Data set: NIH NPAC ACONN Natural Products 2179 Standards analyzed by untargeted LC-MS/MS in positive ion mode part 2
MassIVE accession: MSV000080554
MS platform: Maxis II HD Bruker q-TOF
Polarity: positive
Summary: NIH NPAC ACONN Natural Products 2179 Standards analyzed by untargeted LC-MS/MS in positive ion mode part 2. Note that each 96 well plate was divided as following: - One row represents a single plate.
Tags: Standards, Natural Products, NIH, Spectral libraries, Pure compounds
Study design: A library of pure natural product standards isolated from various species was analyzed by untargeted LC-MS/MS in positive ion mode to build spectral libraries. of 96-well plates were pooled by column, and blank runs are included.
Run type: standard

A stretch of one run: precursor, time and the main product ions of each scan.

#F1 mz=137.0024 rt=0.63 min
m/z  Relative
76.996  9
77.951  5
77.989  39
86.003  25
86.993  81
87.081  4
87.997  8
92.985  5
95.009  100
95.976  5
95.998  76
97.007  14
100.001  6
101.000  5
102.954  14
104.012  44
116.005  13
123.002  6

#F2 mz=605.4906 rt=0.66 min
m/z  Relative
123.991  6
137.923  8
150.951  10
152.947  66
155.932  15
168.964  8
170.958  100
173.946  8
188.970  12
247.933  12
321.930  13
453.948  10
536.484  10
545.491  90
545.989  23
546.493  7
565.964  10
575.491  18

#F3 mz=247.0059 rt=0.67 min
m/z  Relative
90.903  10
97.007  6
99.005  9
108.914  7
125.002  14
141.000  17
143.011  29
143.984  30
153.895  32
158.017  5
159.007  100
168.919  24
168.991  26
171.907  29
171.981  9
186.928  40
187.002  78
189.913  7

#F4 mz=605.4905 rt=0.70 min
m/z  Relative
137.925  14
150.952  12
152.947  59
154.944  7
155.936  31
170.957  100
171.959  7
172.954  9
173.948  8
188.970  18
321.931  7
527.478  8
545.487  84
545.993  11
565.955  12
566.490  7
575.491  19
575.993  14

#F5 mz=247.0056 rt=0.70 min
m/z  Relative
90.904  11
109.977  8
125.001  23
125.969  8
140.997  13
143.012  53
143.983  37
153.894  28
157.020  6
159.007  100
168.916  20
168.991  41
171.904  38
185.008  7
186.929  60
187.002  56
189.913  17
204.939  10

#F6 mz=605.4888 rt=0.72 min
m/z  Relative
137.923  6
150.951  10
152.948  51
155.935  17
168.966  11
170.958  76
173.946  9
175.991  6
188.969  16
489.482  9
536.477  5
544.488  7
545.489  100
545.989  19
546.491  9
565.965  19
575.493  14
575.994  8

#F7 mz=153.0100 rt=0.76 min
m/z  Relative
78.996  33
88.992  6
97.008  100
101.000  5
101.015  22
104.960  8
104.997  12
106.974  10
108.991  7
109.010  7
110.018  22
114.005  6
123.007  12
132.015  10
139.001  10
140.981  21
141.017  17
141.987  7

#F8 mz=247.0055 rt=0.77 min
m/z  Relative
90.902  16
109.977  6
125.004  20
127.001  6
136.987  4
140.996  21
143.012  37
143.983  41
153.891  21
155.891  4
159.007  100
168.919  10
168.990  23
171.905  30
186.929  71
187.002  60
189.922  6
204.937  5

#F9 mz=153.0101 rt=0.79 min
m/z  Relative
78.995  41
79.019  10
88.993  6
90.980  11
97.007  100
101.015  16
109.010  6
110.020  13
114.005  12
122.969  11
123.008  15
123.978  9
132.015  8
139.001  8
140.981  35
141.017  28
141.989  12
142.995  6

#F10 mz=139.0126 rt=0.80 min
m/z  Relative
78.000  4
78.996  27
88.001  4
88.990  10
90.978  6
94.975  4
97.007  100
97.999  4
104.957  4
105.966  3
106.014  3
108.991  5
109.011  8
122.966  14

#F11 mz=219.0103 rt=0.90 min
m/z  Relative
97.007  4
108.009  4
116.009  4
125.972  5
134.959  7
140.998  16
141.989  7
143.929  9
143.984  19
145.976  5
155.027  4
157.012  12
158.956  14
159.007  100
201.012  4
206.973  3
210.926  3
219.008  5

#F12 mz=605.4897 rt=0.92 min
m/z  Relative
137.925  9
152.946  44
153.948  6
155.938  12
168.965  7
170.956  100
172.952  8
173.943  11
188.967  21
247.931  16
250.913  7
320.925  6
545.487  63
546.000  26
546.489  12
566.483  21
566.972  8
575.483  15

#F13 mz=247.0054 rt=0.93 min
m/z  Relative
90.900  19
108.914  13
125.000  19
125.974  8
126.924  9
127.988  8
140.995  25
143.012  36
143.983  38
153.894  41
159.007  100
168.918  35
168.993  37
171.903  35
186.927  85
187.001  62
189.914  13
204.941  10

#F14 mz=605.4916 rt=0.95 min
m/z  Relative
95.007  9
123.991  8
137.922  12
150.948  11
152.947  65
155.932  9
170.957  100
175.987  10
188.968  16
245.935  8
321.929  8
536.481  8
544.488  11
545.487  93
545.996  8
565.969  8
575.488  26
575.993  7

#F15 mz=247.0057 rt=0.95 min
m/z  Relative
90.903  12
124.997  14
125.973  10
127.988  5
140.998  7
143.012  35
143.983  42
153.894  15
157.011  5
159.007  100
166.997  7
168.918  19
168.992  30
171.904  19
173.907  5
186.928  63
187.002  44
189.915  5

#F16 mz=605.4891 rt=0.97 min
m/z  Relative
137.921  6
150.950  6
152.946  46
155.934  13
168.962  8
170.958  100
171.961  6
188.966  16
247.932  7
342.926  6
453.950  7
489.477  7
545.487  66
545.987  7
565.959  7
566.492  7
566.962  6
575.486  20

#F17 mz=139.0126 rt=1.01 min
m/z  Relative
78.996  36
79.019  14
86.993  6
88.991  9
90.979  10
92.983  4
97.007  100
99.002  5
100.997  5
101.993  5
104.957  7
105.966  4
122.969  7
123.981  6
124.963  3
125.958  5

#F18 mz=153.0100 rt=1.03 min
m/z  Relative
78.995  31
79.017  6
97.008  100
99.013  5
101.011  15
104.996  9
108.992  17
109.011  6
110.020  18
115.012  8
118.017  13
120.990  4
122.969  7
123.008  37
132.010  5
140.980  21
141.016  22
141.987  13

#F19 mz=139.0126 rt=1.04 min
m/z  Relative
76.955  4
77.986  4
78.995  50
79.020  12
95.032  4
97.007  100
98.988  3
99.003  9
100.989  5
101.989  4
102.994  5
104.960  12
105.970  4
108.989  8
118.019  20
118.997  7
123.006  3

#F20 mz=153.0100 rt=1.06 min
m/z  Relative
78.996  39
79.020  9
97.007  100
101.014  31
104.995  18
108.989  11
109.010  16
110.021  17
115.021  7
118.016  18
122.968  9
123.007  12
124.984  7
126.998  7
138.998  7
140.979  25
141.018  30
141.987  21

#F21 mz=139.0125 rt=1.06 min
m/z  Relative
76.963  8
78.995  43
79.023  7
88.991  7
96.003  6
97.007  100
99.003  5
103.970  3
104.957  4
106.966  5
106.999  8
108.991  8
109.012  3
110.998  4
118.014  12
122.968  10
123.979  8
125.955  13

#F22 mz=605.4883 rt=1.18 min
m/z  Relative
137.922  8
152.947  62
153.944  7
155.934  10
170.957  100
173.943  10
246.914  11
256.969  8
265.947  5
301.937  6
489.478  5
544.501  7
545.491  65
545.989  14
546.487  14
566.486  8
566.963  5
575.497  34

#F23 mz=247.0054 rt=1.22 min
m/z  Relative
90.902  12
97.010  7
108.918  5
124.998  11
140.994  20
143.012  48
143.981  44
153.894  30
157.009  11
159.006  100
168.917  14
168.991  37
170.896  6
171.903  34
185.009  6
186.928  38
187.002  57
189.917  14

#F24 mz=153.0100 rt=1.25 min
m/z  Relative
78.996  16
79.021  8
88.992  24
90.978  8
97.007  100
101.012  17
106.975  21
108.990  23
109.011  11
110.021  28
118.016  21
122.968  14
132.014  18
138.999  19
140.981  48
141.014  14
141.987  8
150.964  8

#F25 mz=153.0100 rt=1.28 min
m/z  Relative
78.998  35
79.019  11
88.992  6
97.007  100
101.015  21
104.995  13
106.976  4
109.010  8
110.018  13
118.016  12
122.969  7
123.009  8
125.007  4
132.014  6
138.999  7
140.979  16
141.017  31
141.988  20

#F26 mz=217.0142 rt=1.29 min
m/z  Relative
78.996  27
87.944  8
90.978  11
95.012  23
97.007  74
97.888  10
105.015  10
108.990  18
116.006  7
118.004  29
126.010  12
138.002  9
141.988  51
148.007  7
157.011  100
157.946  6
174.986  11
217.016  22

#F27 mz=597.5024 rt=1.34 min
m/z  Relative
136.997  7
172.989  8
245.943  7
256.959  8
371.854  8
445.377  7
452.007  8
507.504  13
519.179  8
519.483  21
519.766  7
519.831  11
528.492  100
528.725  7
528.997  28
529.833  10
537.500  16
545.961  13

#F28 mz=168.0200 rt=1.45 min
m/z  Relative
79.004  10
85.005  13
90.904  16
92.991  39
99.010  13
100.001  78
100.991  45
101.006  33
101.999  87
108.017  83
109.006  100
110.009  18
111.005  32
116.910  11
120.979  38
134.960  16
138.018  62
152.000  32

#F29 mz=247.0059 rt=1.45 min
m/z  Relative
78.993  9
90.903  23
97.006  8
108.914  8
125.000  27
140.997  25
143.011  37
143.983  45
153.893  20
157.019  8
159.006  100
168.920  30
168.991  49
171.906  57
185.007  12
186.928  59
187.002  57
189.914  37

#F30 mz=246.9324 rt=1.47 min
m/z  Relative
90.903  23
97.011  8
108.912  11
125.001  26
127.991  7
140.996  20
143.014  28
143.984  29
153.894  24
159.008  100
168.919  11
168.991  33
171.907  41
171.978  8
186.928  47
187.000  51
189.917  28
204.939  7

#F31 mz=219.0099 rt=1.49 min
m/z  Relative
90.977  5
97.008  11
108.914  6
134.955  29
140.008  5
140.997  10
141.032  7
142.970  6
142.988  11
143.983  44
150.949  6
150.990  4
152.967  8
153.925  6
158.951  14
159.007  100
160.003  5
201.005  6

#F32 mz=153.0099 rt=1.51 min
m/z  Relative
78.996  30
79.021  8
88.992  12
90.978  6
97.008  100
101.015  52
104.993  6
105.966  5
107.947  5
108.991  14
109.010  16
110.018  15
123.008  6
125.005  13
140.978  35
141.014  16
141.989  14
150.965  10

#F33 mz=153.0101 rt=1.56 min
m/z  Relative
78.996  36
79.022  27
97.008  100
99.009  7
100.943  6
101.013  20
104.959  10
104.995  21
109.012  18
110.018  13
118.017  22
122.970  8
123.007  12
138.962  6
139.001  10
140.981  22
141.010  10
141.987  6

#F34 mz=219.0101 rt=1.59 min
m/z  Relative
72.937  8
90.983  10
97.007  27
110.016  8
125.971  36
127.950  7
128.062  8
134.955  18
143.947  7
143.983  84
152.971  14
153.915  7
158.951  22
159.008  100
161.006  8
162.981  9
174.987  16
213.027  7

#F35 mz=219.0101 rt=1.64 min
m/z  Relative
99.000  9
117.022  6
125.972  5
127.949  5
128.995  6
134.954  9
140.995  11
142.985  12
143.986  55
144.990  6
153.926  7
158.955  15
159.006  100
160.011  5
176.986  9
196.921  6
200.968  5
201.001  17

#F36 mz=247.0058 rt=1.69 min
m/z  Relative
78.996  10
90.904  27
97.008  13
108.914  13
125.003  16
125.970  15
140.995  12
143.013  43
143.983  33
153.893  43
159.008  100
168.915  30
168.992  44
171.905  81
186.928  67
187.002  66
189.914  15
204.940  15

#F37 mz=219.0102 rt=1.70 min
m/z  Relative
80.992  6
90.003  8
97.008  10
107.048  6
120.936  5
122.987  5
123.031  5
125.972  22
126.021  6
131.087  6
134.963  13
140.997  11
143.985  55
152.970  11
158.954  19
159.007  100
167.000  5
219.010  18

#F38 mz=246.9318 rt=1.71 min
m/z  Relative
90.902  12
123.003  6
125.002  34
125.975  5
140.993  17
143.012  57
143.982  46
150.949  6
153.894  29
157.005  6
159.007  100
168.917  39
168.991  31
171.905  60
171.979  7
186.929  82
187.002  61
189.914  24

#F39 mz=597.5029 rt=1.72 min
m/z  Relative
136.973  14
154.980  5
170.961  13
395.488  7
442.487  7
451.479  6
466.970  6
472.490  8
507.501  17
519.495  15
519.731  6
519.998  12
520.499  8
528.498  100
528.999  14
529.504  10
537.498  14
565.961  15

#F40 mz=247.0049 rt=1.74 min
m/z  Relative
90.902  20
108.914  9
109.977  6
125.003  20
141.000  20
143.013  51
143.983  39
153.894  21
159.007  100
160.009  5
168.916  36
168.957  5
168.997  15
171.905  40
186.928  79
187.002  56
189.915  28
204.937  10

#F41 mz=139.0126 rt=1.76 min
m/z  Relative
76.962  4
78.995  27
79.019  10
86.004  6
86.999  6
88.991  7
95.010  4
96.000  4
96.986  7
97.007  100
99.003  5
100.996  4
105.969  6
109.010  6
115.016  7
118.019  5
122.970  7
125.957  5

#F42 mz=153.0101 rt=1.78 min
m/z  Relative
78.997  25
90.979  7
96.982  5
97.007  100
100.994  5
101.014  24
104.990  7
106.974  7
108.987  9
109.012  21
110.015  22
118.015  16
123.006  8
127.000  6
132.015  6
140.982  24
141.017  31
141.986  15

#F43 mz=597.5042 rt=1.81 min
m/z  Relative
95.015  4
136.974  17
154.988  4
172.993  5
247.922  6
442.485  7
498.502  7
507.505  10
508.534  5
519.494  21
519.985  7
528.500  100
529.003  16
529.992  7
537.488  10
537.628  5
538.019  5
565.934  7

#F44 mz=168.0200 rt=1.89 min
m/z  Relative
88.012  10
90.947  5
91.986  11
92.987  13
99.028  5
100.002  50
101.003  34
101.998  72
102.999  8
108.016  100
109.006  46
110.011  17
111.003  25
120.981  16
138.018  23
138.990  9
152.001  11
155.022  15

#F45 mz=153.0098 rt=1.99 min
m/z  Relative
78.996  64
88.992  10
94.029  5
97.007  100
101.013  27
104.995  11
108.987  6
109.012  11
110.019  29
118.017  18
123.009  33
123.976  5
138.998  16
140.979  24
141.017  22
141.988  13
142.995  14
150.963  7

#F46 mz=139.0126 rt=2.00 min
m/z  Relative
77.993  4
78.997  32
79.021  8
86.007  11
88.950  4
95.009  4
96.003  16
97.008  100
99.001  5
100.998  4
101.989  6
110.997  4
117.009  6
119.001  4
119.081  3
120.990  7
122.971  15
125.954  8

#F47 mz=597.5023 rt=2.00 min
m/z  Relative
154.976  5
172.998  6
208.913  5
321.924  6
322.039  5
337.954  5
362.931  7
451.493  9
472.482  7
507.505  6
519.487  13
519.734  6
528.498  100
528.729  5
529.004  9
545.971  8
546.490  7
565.955  9

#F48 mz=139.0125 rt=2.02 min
m/z  Relative
78.973  5
78.996  36
79.022  8
88.992  5
97.007  100
97.995  7
99.002  5
101.001  8
103.001  6
104.956  9
106.967  7
117.999  4
118.023  4
120.989  4
122.969  12
123.975  9
124.987  4
131.008  5

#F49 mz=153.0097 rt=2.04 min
m/z  Relative
72.938  6
74.932  6
78.996  43
90.945  4
97.008  100
101.013  12
104.994  12
108.963  6
108.997  6
109.012  11
110.017  25
118.016  21
123.008  27
123.976  7
140.981  36
141.015  19
141.986  18
150.967  5

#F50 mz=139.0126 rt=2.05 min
m/z  Relative
78.997  27
79.018  5
86.991  3
87.999  5
88.965  5
88.994  10
95.008  3
96.007  4
97.008  100
101.999  8
105.965  3
108.990  3
109.008  5
109.985  3
120.987  5
122.972  11
124.988  4
127.003  6

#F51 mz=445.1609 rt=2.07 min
m/z  Relative
81.045  9
109.038  5
123.077  4
155.045  41
163.086  4
167.033  14
177.054  6
189.061  4
193.047  7
195.031  6
205.132  4
233.128  4
295.071  3
363.134  4
399.156  9
409.141  9
427.151  5
445.161  100

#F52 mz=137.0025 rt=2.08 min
m/z  Relative
76.994  6
77.990  20
85.979  3
86.003  63
86.993  80
95.009  56
95.998  100
97.006  7
104.014  58
116.009  16
117.004  7
125.011  11

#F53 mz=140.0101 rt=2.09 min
m/z  Relative
78.990  5
80.992  10
81.014  5
86.003  7
86.994  10
97.007  100
99.001  34
106.953  8
108.986  4
110.013  8
117.014  8
122.964  5
122.983  4
124.967  13
125.974  7
127.970  7
128.950  4
137.949  4

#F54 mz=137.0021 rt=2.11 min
m/z  Relative
74.972  4
76.998  8
77.987  26
80.017  3
86.003  27
86.992  63
87.995  11
95.009  100
95.999  86
97.002  15
102.954  6
104.015  25
105.013  8
108.014  4
116.006  12
125.011  12

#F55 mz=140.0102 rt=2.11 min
m/z  Relative
77.942  9
78.996  45
80.960  13
80.991  26
82.984  14
92.049  12
96.993  20
97.008  100
97.995  17
99.003  52
101.129  16
110.008  20
117.006  26
118.992  18
124.964  10
124.980  8
127.974  12
131.993  11

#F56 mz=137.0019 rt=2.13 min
m/z  Relative
76.997  7
77.987  14
79.023  5
86.003  24
86.993  88
87.927  13
87.996  9
88.994  5
95.009  100
95.999  84
97.004  12
98.999  3
99.013  4
104.015  59
105.000  5
116.007  17
120.966  4
125.013  5

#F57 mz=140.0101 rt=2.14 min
m/z  Relative
76.961  7
78.998  19
80.011  11
80.993  15
90.975  7
95.012  15
96.009  15
97.007  100
99.004  93
104.951  8
110.010  40
118.019  11
124.974  23
125.007  10
125.953  10
125.973  11
126.981  15
127.987  10

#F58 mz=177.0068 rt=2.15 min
m/z  Relative
78.993  7
86.004  45
86.994  23
87.997  6
95.009  100
96.006  47
104.014  60
105.011  8
107.000  6
108.995  8
116.005  27
117.003  27
118.002  11
118.997  6
125.011  13
126.008  12
147.006  6
174.983  5

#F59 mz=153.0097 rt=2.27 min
m/z  Relative
78.996  35
79.019  16
90.981  9
97.008  100
101.013  30
104.993  23
106.970  7
108.990  16
110.015  8
118.018  14
122.969  15
123.008  24
127.001  7
132.014  12
139.000  6
140.978  19
141.015  31
141.985  15

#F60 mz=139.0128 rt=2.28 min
m/z  Relative
70.940  11
78.976  9
78.995  36
88.991  23
91.996  4
94.861  6
95.012  8
96.004  11
97.007  100
97.998  8
100.998  10
101.998  10
104.968  18
105.965  6
107.961  4
109.974  8
118.015  5
120.950  4

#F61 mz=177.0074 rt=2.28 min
m/z  Relative
76.997  5
77.990  4
86.003  30
86.999  17
87.998  4
95.008  100
96.006  26
96.998  7
104.014  39
105.013  14
106.003  4
108.997  5
116.006  25
117.003  13
118.000  6
125.012  14
126.008  5
147.006  10

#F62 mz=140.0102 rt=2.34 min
m/z  Relative
78.998  24
80.991  9
88.998  10
91.001  12
97.008  100
99.004  29
108.989  13
109.011  12
109.955  9
110.011  11
117.011  10
120.984  10
122.986  9
124.968  29
126.982  10
129.969  9
134.958  10
138.015  11

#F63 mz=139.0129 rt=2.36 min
m/z  Relative
78.998  12
79.023  6
87.997  10
88.992  7
92.957  3
95.998  3
97.008  100
101.991  3
104.957  4
108.990  4
109.011  10
111.008  4
117.001  6
118.016  11
122.968  11
125.952  3

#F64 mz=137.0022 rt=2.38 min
m/z  Relative
71.009  3
74.978  4
77.988  30
86.004  29
86.993  74
87.930  8
87.995  10
88.990  3
95.009  100
95.999  74
97.002  4
99.006  3
104.014  57
116.005  16
118.941  3
125.010  9

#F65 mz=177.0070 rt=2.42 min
m/z  Relative
76.998  5
77.990  12
86.004  33
86.996  25
87.996  8
95.009  100
96.006  31
97.004  12
104.015  49
105.012  10
108.995  7
116.007  18
117.003  20
118.000  7
118.998  5
125.011  13
126.009  11
147.006  9

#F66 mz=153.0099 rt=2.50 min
m/z  Relative
78.998  47
79.021  24
92.009  5
97.008  100
101.013  21
104.997  7
108.990  12
109.013  9
110.021  13
114.005  6
118.017  12
122.967  16
123.009  21
126.997  5
139.005  7
140.978  48
141.013  32
141.984  25

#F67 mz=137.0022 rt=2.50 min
m/z  Relative
76.999  11
77.986  20
78.012  4
86.003  18
86.993  57
87.977  4
95.008  100
95.976  4
95.998  57
97.002  9
98.989  4
101.999  6
102.950  4
104.014  55
107.003  11
107.991  8
116.006  35
125.011  11

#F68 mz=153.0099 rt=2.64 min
m/z  Relative
74.932  7
78.998  15
79.021  6
90.946  10
90.980  9
97.007  100
101.014  18
108.989  14
109.012  14
110.019  15
115.020  6
118.016  20
123.007  31
138.950  6
139.000  8
140.978  12
141.016  26
141.986  11

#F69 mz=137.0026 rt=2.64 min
m/z  Relative
76.999  5
77.986  24
78.992  4
86.005  32
86.958  3
86.993  69
87.930  5
95.009  100
95.998  43
97.004  8
99.006  4
104.013  45
105.003  5
108.010  7
116.006  5
116.999  7
118.993  3

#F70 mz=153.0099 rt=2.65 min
m/z  Relative
72.939  11
78.995  28
79.023  7
88.990  10
97.007  100
106.975  7
108.990  7
109.012  13
110.019  24
118.017  6
122.971  15
123.012  8
125.000  7
139.001  7
140.980  21
141.015  31
141.987  27
143.973  9

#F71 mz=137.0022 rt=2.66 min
m/z  Relative
71.007  4
76.998  19
77.988  32
78.983  3
78.994  4
79.023  3
86.003  26
86.993  90
87.996  7
95.009  100
95.999  86
97.002  13
104.014  51
107.003  3
107.989  5
116.007  10
125.007  7

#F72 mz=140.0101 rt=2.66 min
m/z  Relative
76.951  14
78.955  7
78.996  36
79.030  13
80.017  9
90.988  8
97.007  100
99.000  40
104.951  10
106.011  32
110.008  13
115.020  12
117.012  20
122.963  17
122.984  11
124.965  43
126.981  17

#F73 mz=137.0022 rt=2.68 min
m/z  Relative
76.999  5
77.987  35
78.013  3
86.004  32
86.993  78
95.009  100
95.998  89
97.002  11
97.996  4
99.006  5
104.014  66
105.002  5
109.990  3
116.007  18
125.011  9

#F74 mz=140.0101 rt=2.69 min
m/z  Relative
78.995  40
80.991  41
90.987  33
97.007  100
99.005  96
101.992  40
108.970  19
110.008  23
113.994  16
116.925  10
117.017  36
122.972  12
124.967  53
125.967  29
127.951  25
137.954  19
